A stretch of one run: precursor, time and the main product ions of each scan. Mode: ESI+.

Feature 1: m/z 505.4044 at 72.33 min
165.134 7
209.198 10
227.263 25
235.285 13
245.294 7
253.214 12
281.306 19
449.652 9
455.484 9
469.560 7
470.471 7
486.893 9
487.579 100
488.459 74

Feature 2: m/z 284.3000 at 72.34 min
127.118 3
138.046 3
151.129 4
158.177 14
166.132 4
172.168 4
186.158 3
199.208 3
214.160 4
247.246 5
249.191 62
256.218 14
266.232 55
267.246 100

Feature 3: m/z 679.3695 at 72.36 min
177.082 14
285.250 14
352.105 13
372.135 19
405.342 26
423.446 88
473.550 37
589.272 18
619.571 35
623.599 40
643.702 15
660.748 14
661.677 100
662.529 65

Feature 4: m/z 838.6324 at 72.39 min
95.086 3
184.075 8
256.944 4
268.980 21
286.990 3
297.012 10
299.028 12
337.044 3
509.227 4
521.263 48
527.239 3
549.296 10
761.511 19
773.547 100

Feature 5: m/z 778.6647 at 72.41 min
479.438 2
493.397 3
507.439 28
519.451 3
521.511 10
533.546 3
535.514 8
547.486 4
561.597 2
731.576 6
743.046 14
743.670 100
760.654 11
761.684 24

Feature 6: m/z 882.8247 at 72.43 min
441.439 46
451.411 66
455.445 41
469.325 44
535.677 53
580.663 49
581.685 70
608.639 52
609.638 51
697.253 44
707.751 42
819.951 43
864.832 93
865.775 100

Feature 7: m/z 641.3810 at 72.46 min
194.956 100
298.341 8
368.345 9
389.434 8
424.510 13
452.780 15
507.528 10
519.468 9
536.693 16
585.527 18
605.764 13
622.705 20
623.646 58
624.580 39

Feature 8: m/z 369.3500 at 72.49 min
135.120 40
147.059 39
149.058 26
161.094 48
175.209 25
189.110 38
203.171 42
215.147 36
233.199 59
243.193 100
257.268 47
259.210 51
273.333 36
287.278 59

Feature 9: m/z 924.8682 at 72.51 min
577.720 46
579.766 17
584.610 21
601.645 14
603.841 30
605.684 15
651.587 34
682.791 15
772.363 17
819.888 17
854.905 21
879.095 18
906.972 35
907.952 100

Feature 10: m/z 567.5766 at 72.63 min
283.343 20
299.306 9
300.288 21
309.337 24
310.341 35
315.198 6
329.368 10
428.223 7
429.451 7
480.547 5
495.676 18
511.297 19
549.607 100
550.691 33

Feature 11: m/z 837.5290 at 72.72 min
340.061 12
445.489 60
463.458 100
537.672 2
538.621 2
563.528 3
564.623 3
565.661 2
566.588 2
818.764 4
819.954 11
820.683 11

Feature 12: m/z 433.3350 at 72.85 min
85.091 55
127.123 77
141.115 61
149.004 22
210.959 11
275.101 100
289.123 100
293.219 31
307.224 21
320.900 91
322.961 81
377.229 49
415.353 27
416.185 21

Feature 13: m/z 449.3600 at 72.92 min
141.075 65
142.119 60
143.187 13
151.089 9
179.117 9
289.146 51
290.139 100
291.164 98
307.352 11
308.261 33
309.241 29
393.226 23
431.502 64
432.498 30

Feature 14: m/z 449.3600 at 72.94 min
99.054 34
100.137 12
141.079 100
142.142 66
143.116 17
289.169 66
290.100 93
291.111 84
307.223 24
308.258 36
309.236 36
389.232 14
413.407 16
431.371 84

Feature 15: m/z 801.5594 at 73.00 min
91.107 3
130.891 4
134.051 3
184.075 100
185.074 5
219.176 62
292.850 3
311.064 5
313.057 5
321.327 3
503.301 4
608.334 4

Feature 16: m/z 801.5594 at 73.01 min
183.945 4
203.087 6
219.067 100
504.074 2
548.312 3
549.596 2
560.194 3
728.256 9
782.836 5
784.258 36

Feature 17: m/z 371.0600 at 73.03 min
116.969 13
159.016 3
195.038 100
268.952 7
310.999 11
329.010 14
353.047 5
371.057 7

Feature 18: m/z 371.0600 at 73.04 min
128.943 6
147.049 4
161.125 3
194.989 21
203.227 5
241.209 5
259.158 14
287.202 3
288.333 3
294.984 11
311.017 8
328.975 100
353.115 18
355.061 14

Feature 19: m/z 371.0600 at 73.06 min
129.035 4
147.114 5
161.072 4
195.019 20
203.091 4
237.131 4
241.209 4
244.252 4
259.203 16
294.988 8
311.008 9
328.985 100
353.057 21
355.089 13

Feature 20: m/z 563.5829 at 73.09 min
237.199 2
471.540 5
473.535 3
489.549 27
491.587 3
509.598 100
545.575 3

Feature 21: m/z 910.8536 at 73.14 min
455.414 14
517.204 18
535.683 16
567.630 13
593.424 15
608.603 23
609.690 36
625.529 21
657.322 15
658.396 41
721.752 14
763.863 14
827.363 12
892.941 100

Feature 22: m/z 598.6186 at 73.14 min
113.975 90
121.909 85
154.176 81
248.750 85
268.272 80
365.388 89
489.810 100
549.806 87

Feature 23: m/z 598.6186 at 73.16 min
220.215 14
287.346 19
312.331 18
391.429 15
470.363 19
488.879 20
507.773 15
515.269 14
525.402 13
562.627 14
563.751 25
580.621 97
581.503 100
582.185 19

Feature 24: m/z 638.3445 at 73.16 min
337.027 4
393.089 9
394.093 6
525.183 8
526.187 27
581.247 17
582.250 100

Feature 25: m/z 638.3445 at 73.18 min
526.309 3
581.247 20
582.301 100
583.332 3
619.819 5
620.735 3
621.446 15

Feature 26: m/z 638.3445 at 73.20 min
526.279 3
581.326 14
582.269 100
583.173 3
619.893 3
621.247 21

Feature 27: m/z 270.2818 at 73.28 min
158.111 100
159.091 4
206.226 3
210.188 8
220.198 2
228.249 8
234.221 3
235.157 2
238.281 3
252.186 23
253.250 11

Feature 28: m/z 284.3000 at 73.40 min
102.065 3
138.075 3
153.191 3
158.182 12
165.153 3
171.176 3
214.246 3
225.193 3
247.297 6
248.302 23
249.250 57
266.267 39
267.236 100
267.893 3

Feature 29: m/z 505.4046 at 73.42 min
191.191 6
195.005 5
227.226 10
253.008 14
263.175 5
281.354 5
365.282 5
412.254 7
433.514 10
463.431 6
478.359 9
487.490 66
488.350 100
497.073 7

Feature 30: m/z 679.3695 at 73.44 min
309.286 14
423.496 14
433.444 15
437.527 9
563.502 14
567.697 7
595.709 8
602.531 8
609.650 8
623.540 15
645.404 8
660.758 25
661.553 100
662.476 85

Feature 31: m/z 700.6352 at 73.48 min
97.102 8
105.001 100
106.005 12
123.012 6
177.021 5
179.966 4
239.221 4
255.130 4
376.291 4
412.730 4
422.001 4
436.489 6
463.159 4
593.800 4

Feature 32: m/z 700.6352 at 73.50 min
357.274 18
358.300 34
429.321 49
430.267 66
436.464 18
437.403 9
441.353 8
448.330 9
537.621 12
628.498 10
642.704 11
667.077 10
682.598 100
683.647 58

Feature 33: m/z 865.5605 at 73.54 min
333.388 4
340.029 14
473.530 71
491.469 100
492.195 2
565.636 2
592.567 2
847.292 4
847.929 7
848.644 13

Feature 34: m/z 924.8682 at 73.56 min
313.360 9
479.686 11
577.568 29
578.622 12
579.618 10
603.451 15
623.442 11
624.457 16
625.576 17
651.625 23
777.645 11
836.760 9
907.235 70
907.952 100

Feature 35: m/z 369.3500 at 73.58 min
135.053 40
147.052 42
161.077 60
175.127 32
189.079 45
203.159 48
215.158 37
229.156 30
233.187 59
243.157 100
257.179 57
259.242 48
273.252 41
287.282 51

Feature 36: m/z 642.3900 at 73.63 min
106.899 92
174.129 80
178.833 83
185.057 89
284.855 100
633.779 93

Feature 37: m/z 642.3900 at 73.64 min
195.042 38
408.289 14
453.487 14
481.525 18
501.109 19
508.517 25
509.692 26
523.282 33
537.758 34
582.639 25
623.919 42
624.871 100
625.566 92
633.953 24

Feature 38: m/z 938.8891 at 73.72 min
469.462 18
483.536 19
525.448 19
535.676 26
553.571 19
685.325 28
686.320 53
720.715 22
749.831 24
763.823 28
777.909 23
861.720 18
920.962 100
921.899 37

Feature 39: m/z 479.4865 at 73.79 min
181.200 2
191.221 2
195.174 2
209.200 2
227.149 2
237.216 4
255.237 5
321.396 2
387.447 3
389.360 5
405.431 18
407.363 12
425.428 100
461.450 7

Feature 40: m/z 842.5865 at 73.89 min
381.379 28
423.498 20
485.416 21
499.448 36
513.826 17
527.532 36
555.520 46
578.702 29
616.555 17
795.719 18
807.914 20
824.238 90
825.021 100
825.859 67

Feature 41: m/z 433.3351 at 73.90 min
98.985 100
116.013 3
121.103 4
147.118 14
149.024 72
151.883 3
208.955 10
210.952 18
244.999 23
279.123 4
321.035 7
377.094 18
408.678 3

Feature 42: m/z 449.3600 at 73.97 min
99.118 27
141.081 67
142.058 56
143.104 17
289.182 38
290.133 85
291.095 100
308.194 36
309.225 29
377.366 10
393.205 13
403.447 11
431.376 59
432.448 11

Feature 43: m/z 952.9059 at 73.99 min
479.543 16
605.659 17
607.798 21
621.324 17
651.663 18
653.676 34
693.847 15
845.698 18
875.694 21
893.082 16
905.694 33
917.837 15
935.062 43
935.958 100

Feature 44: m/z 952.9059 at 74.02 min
483.488 25
507.578 38
539.557 18
604.848 46
605.604 37
606.698 28
607.590 23
653.700 34
845.705 38
875.646 33
905.734 31
918.265 19
934.981 48
935.921 100

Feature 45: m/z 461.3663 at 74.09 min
85.107 31
99.129 35
141.048 60
149.069 8
155.048 42
289.100 100
302.159 9
303.127 68
307.176 32
321.200 30
363.272 4
419.418 4
425.360 5
443.343 22

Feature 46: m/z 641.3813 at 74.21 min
194.933 93
283.204 30
389.055 18
435.149 22
451.534 21
458.466 21
479.418 17
536.722 18
595.683 20
605.672 28
613.710 20
622.688 100
623.503 80
624.485 100

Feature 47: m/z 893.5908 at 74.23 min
340.052 5
389.338 6
519.597 100
520.602 4
609.707 7
611.542 5
637.164 13
675.295 8
810.048 8
836.069 6
837.529 9
861.644 7
875.412 18
876.195 12

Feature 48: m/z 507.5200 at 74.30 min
219.162 5
237.203 6
255.238 10
271.160 3
415.417 4
417.460 8
433.443 23
435.342 14
448.427 4
453.437 100
454.431 10
462.413 4
489.398 14
490.395 4

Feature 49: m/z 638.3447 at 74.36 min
337.026 4
393.088 10
394.094 7
525.184 9
526.187 24
581.247 15
582.250 100

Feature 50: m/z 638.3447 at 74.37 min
526.263 4
581.290 14
582.296 100
583.290 6
621.345 16

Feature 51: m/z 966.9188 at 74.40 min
423.472 24
451.420 40
479.750 35
507.537 41
525.622 21
535.570 27
553.642 41
679.738 21
693.789 43
749.747 35
819.695 23
910.966 33
949.025 100
950.010 51

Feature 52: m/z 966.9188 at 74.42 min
451.501 90
479.680 94
497.549 59
525.565 58
553.712 74
602.747 52
631.192 60
665.792 88
715.324 74
720.815 53
907.218 58
948.896 81
949.860 100
957.962 89

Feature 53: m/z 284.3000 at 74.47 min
102.090 3
139.158 4
150.194 3
157.189 4
171.216 5
185.208 3
199.246 3
214.178 4
224.197 3
227.280 4
248.230 32
249.251 59
266.301 54
267.231 100

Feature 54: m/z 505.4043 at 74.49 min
253.161 10
255.129 6
277.325 7
283.153 10
309.259 10
433.454 10
445.320 12
451.368 7
463.439 6
469.405 8
478.354 11
487.474 80
488.354 100
497.510 7

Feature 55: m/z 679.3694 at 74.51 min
309.097 13
343.236 11
423.394 13
427.139 15
427.791 12
437.398 18
483.348 12
535.612 10
579.654 13
607.546 14
623.391 12
643.852 13
661.696 100
662.503 78

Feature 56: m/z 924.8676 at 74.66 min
487.009 14
577.648 26
579.691 81
623.501 20
625.614 23
643.664 14
651.634 27
652.597 16
672.301 29
851.897 18
864.669 19
883.130 15
906.940 100
907.834 49

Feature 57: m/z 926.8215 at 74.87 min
203.175 4
287.286 6
579.570 23
605.664 99
625.537 21
627.631 26
629.654 10
653.600 15
673.208 4
674.559 14
855.284 5
891.865 5
909.043 34
909.842 100

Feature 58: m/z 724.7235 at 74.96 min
311.299 93
409.392 11
423.504 24
437.456 16
451.374 100
493.552 13
507.578 36
535.663 13
605.678 12
671.759 10
679.236 16
689.214 18
706.734 64
707.590 49

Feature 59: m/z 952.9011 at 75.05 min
537.706 8
546.692 16
605.692 81
607.590 46
621.435 16
622.789 8
651.574 11
845.626 22
854.733 10
864.962 9
875.603 61
905.726 34
934.856 42
935.936 100

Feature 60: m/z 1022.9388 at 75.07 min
423.470 52
451.552 54
479.510 44
507.578 77
581.558 82
609.606 51
637.506 55
665.705 41
735.668 45
749.662 40
777.755 40
833.880 34
861.888 51
1005.098 100

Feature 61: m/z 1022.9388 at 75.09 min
423.440 31
451.499 41
479.556 74
507.670 55
581.573 69
637.543 50
735.834 34
777.713 28
791.909 29
805.907 42
819.989 29
833.896 41
861.949 32
1005.188 100

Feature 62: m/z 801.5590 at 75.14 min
203.160 7
219.127 100
219.892 4
560.170 3
728.512 9
782.928 3
783.942 11
784.626 25

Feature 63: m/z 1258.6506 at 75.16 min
683.701 69
737.286 40
843.920 37
861.684 55
913.813 41
988.634 35
990.103 45
1006.276 55
1170.202 63
1215.394 73
1223.314 94
1229.454 38
1239.841 35
1241.269 100

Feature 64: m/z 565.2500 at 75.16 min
95.086 7
109.102 4
215.146 4
223.053 9
271.206 4
279.117 7
281.297 23
282.281 81
299.308 32
309.329 22
310.313 100
327.339 30
453.124 4
509.193 8

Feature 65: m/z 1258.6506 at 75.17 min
774.632 26
835.082 41
893.532 28
988.728 30
993.270 35
1006.731 51
1049.325 33
1132.430 41
1214.613 42
1217.429 29
1229.526 31
1230.356 32
1240.559 100
1241.348 64

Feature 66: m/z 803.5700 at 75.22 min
219.143 100
220.158 96
221.198 21
407.309 17
435.230 20
561.246 8
729.915 8
730.551 21
743.824 11
747.132 10
773.463 10
784.882 17
785.947 59
786.600 55

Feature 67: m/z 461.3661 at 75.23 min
83.114 7
85.109 34
99.082 47
141.043 62
149.058 8
155.175 43
287.985 8
289.168 100
303.148 69
307.268 26
321.207 21
405.391 4
425.207 4
443.412 24

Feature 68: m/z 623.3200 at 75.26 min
147.118 5
148.122 3
189.165 2
190.168 1
245.000 5
295.112 2
296.115 1
321.031 2
377.094 3
378.098 3
433.158 17
434.161 30
435.163 12
623.322 100

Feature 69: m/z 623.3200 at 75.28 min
272.188 8
273.237 5
336.172 10
337.095 9
361.086 12
417.105 100
434.153 6
435.256 8
510.235 14
511.195 36
566.313 33
567.278 94
605.522 7
606.704 7

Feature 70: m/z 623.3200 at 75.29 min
271.227 7
272.154 7
273.231 6
337.180 9
361.128 16
417.147 100
434.256 8
435.271 6
510.249 12
511.227 24
566.368 26
567.289 83
605.523 8
606.657 8

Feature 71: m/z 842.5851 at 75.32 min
423.495 16
515.654 12
555.532 12
579.176 17
586.739 11
668.814 16
672.624 18
673.463 13
787.567 12
801.544 16
807.362 10
823.853 52
824.963 100
825.832 27

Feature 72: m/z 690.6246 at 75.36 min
326.362 7
339.282 7
370.172 9
434.273 12
478.435 11
585.740 11
630.469 10
632.830 8
633.622 7
634.321 10
655.411 16
660.857 7
672.808 100
673.860 64

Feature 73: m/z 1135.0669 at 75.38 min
833.804 54
861.812 100
862.551 4
889.861 14
1117.043 2

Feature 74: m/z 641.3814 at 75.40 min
98.883 60
123.118 100
133.024 71
151.862 67
154.921 73
224.798 67
283.262 81
407.743 73
581.866 77
617.045 72

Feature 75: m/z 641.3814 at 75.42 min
135.022 9
194.996 100
248.314 12
256.266 12
267.304 10
335.209 12
389.101 13
492.455 7
543.948 7
564.675 10
582.785 9
585.406 16
623.573 93
624.452 70

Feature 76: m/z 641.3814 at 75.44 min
195.048 100
267.237 32
282.149 14
393.446 17
427.150 16
466.536 16
515.520 22
584.434 15
585.317 34
606.543 18
613.711 29
622.701 27
623.757 87
624.565 45

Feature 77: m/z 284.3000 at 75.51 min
124.161 4
127.172 5
142.104 3
158.133 10
172.164 5
227.247 5
228.277 4
242.298 3
247.270 8
248.264 35
249.239 58
256.227 11
266.226 61
267.234 100

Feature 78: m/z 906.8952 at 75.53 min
465.512 9
479.544 21
577.615 9
590.568 8
604.672 13
605.653 100
606.636 24
607.686 85
621.673 13
633.657 22
635.703 29
889.033 16
889.895 31
898.391 8

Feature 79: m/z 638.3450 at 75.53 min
337.027 6
338.030 3
393.089 10
394.092 10
470.125 3
525.184 11
526.187 31
581.247 13
582.250 100

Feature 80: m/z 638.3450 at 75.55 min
526.215 4
581.331 16
582.266 100
583.188 3
621.202 23

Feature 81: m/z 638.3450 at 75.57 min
581.329 14
582.307 100
583.333 6
620.677 3
621.404 14

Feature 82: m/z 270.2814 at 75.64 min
132.024 3
143.057 3
150.095 2
158.134 100
171.216 3
196.236 3
210.216 6
211.216 3
216.196 4
217.102 5
235.293 3
236.105 3
252.262 27
253.222 16

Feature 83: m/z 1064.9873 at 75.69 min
479.473 82
507.556 100
595.557 54
623.768 80
651.620 60
679.641 58
707.762 42
777.681 36
791.846 40
805.801 75
819.952 39
889.860 68
917.939 35
1047.251 45

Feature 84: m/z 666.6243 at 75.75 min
125.939 15
179.049 15
297.683 15
317.367 15
398.059 15
441.900 16
509.188 40
599.925 14
620.047 14
621.314 100
651.278 15

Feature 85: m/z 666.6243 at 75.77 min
367.448 3
369.419 25
407.498 3
415.058 3
523.551 3
542.024 3
607.598 5
609.490 2
610.475 7
621.359 100
622.129 10
631.813 6
648.619 18
649.688 25

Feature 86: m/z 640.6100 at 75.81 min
100.081 22
109.125 24
144.998 23
247.233 24
248.987 25
336.862 30
436.098 26
450.302 30
522.761 25
555.962 28
584.254 100
635.575 35

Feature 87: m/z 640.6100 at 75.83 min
283.902 7
451.497 6
452.868 7
541.747 8
583.388 12
584.317 84
585.416 8
604.983 6
606.414 6
613.437 9
622.633 74
623.537 100
624.526 8
634.708 7

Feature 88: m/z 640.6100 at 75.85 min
369.451 12
433.421 10
435.295 7
472.448 8
485.345 7
507.831 7
580.265 8
583.369 19
584.288 100
585.286 8
605.512 12
622.586 51
623.538 87
624.450 7

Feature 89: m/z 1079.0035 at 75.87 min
451.494 42
479.586 77
507.655 36
665.725 62
693.745 70
749.849 31
763.677 45
777.863 43
791.837 43
805.813 100
833.917 52
847.721 33
861.968 42
1031.999 34

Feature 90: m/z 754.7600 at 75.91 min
283.284 40
284.255 22
367.341 20
479.727 17
494.707 16
495.491 54
508.662 17
509.605 100
523.012 18
523.743 37
536.673 24
537.629 38
736.772 51
737.876 26

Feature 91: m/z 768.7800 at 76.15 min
353.339 28
354.315 38
355.347 28
382.463 30
424.443 25
452.500 37
453.532 26
480.581 54
487.308 31
495.589 39
508.595 36
509.594 100
523.434 65
750.849 34

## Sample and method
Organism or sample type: Mus musculus
MS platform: LTQ Orbitrap Velos
Preparation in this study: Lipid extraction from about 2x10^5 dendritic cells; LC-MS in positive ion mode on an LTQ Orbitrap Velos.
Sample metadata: time: 24 h; material: dendritic cells; method: lipidomics, positive mode, LTQ Orbitrap Velos; treatment: West Nile virus wild type (WNV-NY)
Dataset: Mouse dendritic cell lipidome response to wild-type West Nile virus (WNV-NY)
